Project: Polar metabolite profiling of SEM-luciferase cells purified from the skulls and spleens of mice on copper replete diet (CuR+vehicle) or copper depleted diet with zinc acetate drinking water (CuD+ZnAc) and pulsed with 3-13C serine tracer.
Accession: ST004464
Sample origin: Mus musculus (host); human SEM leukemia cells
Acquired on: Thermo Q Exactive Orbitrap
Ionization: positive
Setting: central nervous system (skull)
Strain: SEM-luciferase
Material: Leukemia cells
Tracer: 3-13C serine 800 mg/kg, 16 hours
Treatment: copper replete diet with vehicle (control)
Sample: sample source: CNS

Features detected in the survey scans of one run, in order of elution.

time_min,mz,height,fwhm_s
5.02,556.408,1.2e5,59
5.04,118.065,1.1e6,17
5.04,190.077,1.9e5,11
5.04,744.554,1.8e5,18
5.04,86.060,1.1e5,15
5.06,158.067,5.5e5,25
5.06,192.137,2.2e5,91
5.06,150.053,2.0e5,11
5.06,135.080,1.8e5,13
5.08,203.102,3.5e5,30
5.08,150.064,3.1e5,18
5.08,166.052,3.1e5,26
5.08,188.079,2.4e5,14
5.08,179.063,2.0e5,52
5.08,283.069,1.5e5,24
5.08,461.181,1.2e5,54
5.10,126.054,1.2e5,53
5.10,304.288,1.0e5,24
5.13,138.054,6.0e5,28
5.13,237.191,5.4e5,60
5.13,260.178,1.6e5,24
5.13,180.101,1.5e5,54
5.13,184.132,1.2e5,14
5.15,157.169,6.1e5,28
5.15,119.083,6.0e5,8
5.15,204.132,4.0e5,26
5.15,216.193,1.2e5,52
5.15,356.263,1.1e5,14
5.15,378.150,1.0e5,17
5.17,516.004,3.1e5,21
5.17,431.359,1.7e5,26
5.17,496.909,1.1e5,18
5.19,119.085,1.3e5,5
5.19,245.188,1.3e5,51
5.21,133.079,1.3e5,20
5.21,217.115,1.2e5,32
5.21,135.101,1.1e5,21
5.21,109.101,1.1e5,8
5.21,156.101,1.0e5,11
5.23,131.162,1.3e6,25
5.23,328.991,1.1e5,50
5.23,219.054,1.1e5,40
5.25,118.082,1.0e6,10
5.25,112.050,6.2e5,25
5.25,204.085,5.7e5,43
5.25,119.083,5.3e5,14
5.25,433.306,1.3e5,11
5.25,244.073,1.2e5,51
5.25,753.487,1.2e5,30
5.25,75.099,1.1e5,13
5.25,702.504,1.1e5,35
5.25,156.149,1.1e5,14
5.27,244.087,4.0e5,17
5.27,186.075,2.8e5,40
5.27,84.044,2.8e5,43
5.27,451.910,1.4e5,55
5.27,314.170,1.2e5,21
5.27,131.085,1.2e5,6
5.27,439.356,1.2e5,36
5.27,306.087,1.2e5,15
5.27,445.309,1.1e5,31
5.27,199.143,1.1e5,21
5.27,149.059,1.1e5,38
5.27,411.355,1.0e5,13
5.29,213.158,1.4e5,51
5.31,267.188,1.2e5,50
5.31,142.122,1.0e5,55
5.33,185.091,4.4e5,9
5.33,371.209,2.0e5,46
5.33,72.044,1.8e5,46
5.33,138.076,1.7e5,28
5.33,134.081,1.4e5,23
5.33,171.076,1.3e5,44
5.33,173.091,1.2e5,28
5.35,130.154,1.7e5,14
5.36,130.163,2.1e5,17
5.36,186.148,1.2e5,64
5.36,350.141,1.0e5,14
5.38,224.110,1.6e5,29
5.40,143.081,3.4e5,33
5.40,159.076,2.5e5,21
5.40,158.117,2.0e5,48
5.40,528.368,1.6e5,15
5.40,145.985,1.0e5,6
5.42,203.137,3.6e5,29
5.42,547.975,1.5e5,24
5.42,452.903,1.0e5,31
5.44,196.096,1.2e5,28
5.44,188.127,1.2e5,36
5.46,290.259,1.6e5,73
5.46,160.017,1.2e5,21
5.46,354.211,1.0e5,27
5.48,450.907,7.2e5,68
5.48,219.094,5.7e5,71
5.48,179.125,2.5e5,47
5.48,90.055,2.0e5,55
5.48,750.375,1.9e5,44
5.48,288.193,1.0e5,29
5.48,184.096,1.0e5,13
5.50,176.127,3.1e5,33
5.50,74.023,2.3e5,22
5.50,105.073,1.3e5,16
5.50,275.066,1.2e5,31
5.52,192.049,6.8e5,18
5.52,190.049,3.5e5,93
5.52,210.059,1.9e5,20
5.52,211.179,1.6e5,24
5.52,396.373,1.3e5,36
5.52,250.086,1.1e5,27
5.52,398.955,1.1e5,12
5.54,410.051,1.1e6,6
5.54,428.059,7.3e5,6
5.54,233.072,6.3e5,21
5.54,294.072,3.8e5,6
5.54,276.062,3.7e5,7
5.54,112.086,2.3e5,8
5.54,168.076,2.1e5,62
5.54,166.071,1.4e5,37
5.54,190.107,1.1e5,33
5.54,182.164,1.0e5,36
5.56,146.044,1.4e5,23
5.58,84.080,4.4e5,21
5.58,152.056,3.8e5,18
5.58,262.084,1.1e5,27
5.65,75.099,1.4e5,31
5.65,162.008,1.4e5,46
5.67,182.189,5.6e5,38
5.67,134.117,3.1e5,20
5.67,116.143,1.4e5,46
5.67,242.170,1.1e5,27
5.69,752.374,1.3e5,31
5.71,119.016,8.4e5,39
5.71,185.164,4.0e5,18
5.71,165.054,1.0e5,16
5.73,545.996,1.7e5,15
5.73,514.025,1.2e5,15
5.75,282.110,4.0e5,18
5.75,205.116,1.4e5,41
5.75,709.459,1.1e5,48
5.75,378.151,1.1e5,24
5.77,159.112,3.2e5,61
5.77,386.143,1.1e5,59
5.77,210.194,1.1e5,42
5.77,780.498,1.0e5,17
5.79,118.051,1.7e5,16
5.81,116.066,5.3e5,6
5.81,136.042,2.2e5,39
5.83,118.081,4.5e5,44
5.83,123.096,1.7e5,16
5.86,128.143,3.1e5,15
5.86,152.056,1.5e5,8
5.86,420.296,1.4e5,21
5.88,77.091,8.1e5,25
5.88,116.037,4.4e5,8
5.88,116.063,3.0e5,7
5.88,215.136,2.4e5,74
5.88,242.218,1.7e5,16
5.88,188.127,1.1e5,10
5.88,240.104,1.0e5,9
5.90,116.066,1.2e6,10
5.90,852.860,5.9e5,22
5.90,543.980,2.2e5,12
5.90,858.868,1.8e5,15
5.90,290.231,1.2e5,50
5.90,441.921,1.1e5,14
5.92,102.131,1.1e5,5
5.92,818.898,1.0e5,6
5.94,512.009,1.8e5,16
5.94,334.147,1.8e5,20
5.94,764.542,1.5e5,9
5.94,199.000,1.3e5,20
5.96,116.078,3.3e5,24
5.96,500.341,2.0e5,14
5.96,533.991,2.0e5,17
5.96,929.969,1.5e5,10
5.96,443.309,1.0e5,15
5.96,177.142,1.0e5,28
5.98,118.122,3.9e5,16
5.98,513.052,1.4e5,27
5.98,288.019,1.2e5,18
5.98,299.150,1.1e5,7
6.00,286.023,2.6e5,22
6.00,116.053,1.8e5,20
6.00,116.090,1.1e5,9
6.02,228.083,1.1e6,5
6.02,226.119,9.8e5,16
6.02,248.118,2.2e5,10
6.02,333.007,1.8e5,17
6.02,167.081,1.4e5,23
6.02,192.074,1.3e5,8
6.02,566.908,1.3e5,8
6.02,476.277,1.1e5,6
6.04,201.159,7.3e5,13
6.04,172.060,4.8e5,13
6.04,280.081,3.3e5,10
6.04,247.134,2.2e5,11
6.04,244.075,2.0e5,9
6.04,659.988,1.7e5,6
6.04,211.067,1.6e5,11
6.04,363.170,1.6e5,8
